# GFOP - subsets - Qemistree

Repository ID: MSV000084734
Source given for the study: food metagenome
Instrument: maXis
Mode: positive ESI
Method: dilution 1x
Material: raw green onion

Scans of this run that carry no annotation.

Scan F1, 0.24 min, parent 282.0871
127.038   22
138.033   20
143.019   32
147.039   24
153.040   23
155.019   49
161.030   40
167.019   20
173.029   100
183.050   29
185.030   53
192.055   33
203.041   39
221.049   21

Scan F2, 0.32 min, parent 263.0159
119.019   12
131.020   10
143.018   6
145.034   13
161.035   7
173.028   8
175.044   6
191.039   5
261.094   100

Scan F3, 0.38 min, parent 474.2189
86.097   25
127.038   6
132.102   100
133.104   11
135.048   7
136.061   20
145.052   6
163.074   7
174.042   4
181.052   4
191.039   5
203.042   4
217.020   3
268.102   7

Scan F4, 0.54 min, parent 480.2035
103.054   3
120.081   100
121.085   8
131.051   3
149.062   10
151.076   34
152.078   6
153.052   5
166.086   95
167.090   9
177.063   5
195.062   5

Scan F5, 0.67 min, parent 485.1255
147.044   4
185.041   6
259.078   7
323.115   4
327.104   6
329.127   5
347.095   100
348.098   18
485.127   30

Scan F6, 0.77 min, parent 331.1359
105.034   19
106.036   3
149.060   100
150.059   5
151.041   4
169.047   3
169.084   7
331.135   78

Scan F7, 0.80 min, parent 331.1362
95.047   2
105.033   23
149.060   67
150.062   8
169.053   3
169.083   5
331.136   100

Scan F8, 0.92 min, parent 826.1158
188.070   31
189.074   3
205.097   16
206.100   3
622.029   100
623.031   17
624.031   2

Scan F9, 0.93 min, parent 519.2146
112.075   2
132.079   3
140.070   4
144.080   3
146.061   13
159.091   4
188.071   100
189.074   15
205.098   28
206.101   4

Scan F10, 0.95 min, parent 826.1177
188.070   27
189.074   4
205.097   16
622.028   100
623.031   15

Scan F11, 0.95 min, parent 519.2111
112.076   3
132.079   3
140.071   4
144.082   5
146.059   12
147.065   2
159.093   2
188.071   100
189.073   14
190.076   3
205.098   24
206.100   3
337.108   3

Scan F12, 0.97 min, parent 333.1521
105.033   23
145.070   4
146.058   4
149.059   76
150.064   9
151.073   3
237.029   3
331.137   20
333.152   100
